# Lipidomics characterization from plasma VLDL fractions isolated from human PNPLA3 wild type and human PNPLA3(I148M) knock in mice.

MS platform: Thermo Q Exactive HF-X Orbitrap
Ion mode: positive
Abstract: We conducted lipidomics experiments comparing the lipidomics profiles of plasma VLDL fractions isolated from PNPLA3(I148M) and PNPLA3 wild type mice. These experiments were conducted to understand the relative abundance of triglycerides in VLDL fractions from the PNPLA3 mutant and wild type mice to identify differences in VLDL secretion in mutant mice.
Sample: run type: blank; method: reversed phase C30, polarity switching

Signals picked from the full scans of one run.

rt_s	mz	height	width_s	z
1472	652.6416	3.2e5	10	-
1472	550.5406	3.2e5	23	-
1472	639.6302	3.2e5	34	-
1472	734.7277	3.1e5	13	-
1472	787.6917	2.5e5	7	-
1473	985.9953	4.8e5	23	-
1473	1133.2232	3.7e5	20	-
1473	955.0098	3.5e5	36	-
1473	527.4348	3.5e5	23	-
1473	239.0800	3.4e5	5	-
1473	680.5790	3.0e5	3	-
1473	265.2385	2.6e5	7	-
1474	1156.1547	4.5e5	10	-
1474	231.1450	4.0e5	27	-
1474	894.9206	3.4e5	4	-
1475	435.4560	3.8e5	56	-
1475	290.2336	3.7e5	22	-
1475	226.1742	3.5e5	46	-
1475	740.7004	3.2e5	10	-
1475	269.1969	3.1e5	7	-
1475	283.2244	2.7e5	10	-
1475	664.6445	4.0e5	25	-
1475	344.1758	3.9e5	10	-
1475	1080.1076	3.7e5	16	-
1475	1033.0614	3.4e5	7	-
1475	971.9476	3.3e5	13	-
1475	1184.1870	3.2e5	10	-
1475	255.0748	3.2e5	15	-
1476	887.9126	3.3e5	12	-
1476	266.1725	2.8e5	31	-
1477	512.3009	4.6e5	104	-
1477	300.2014	4.1e5	19	-
1477	279.1814	3.3e5	12	-
1478	727.6715	3.4e5	23	-
1478	578.5718	3.3e5	6	-
1479	227.2116	4.8e5	103	-
1479	1000.9833	4.6e5	31	-
1479	494.4767	3.7e5	18	-
1479	743.6772	3.6e5	28	-
1479	325.1608	3.1e5	4	-
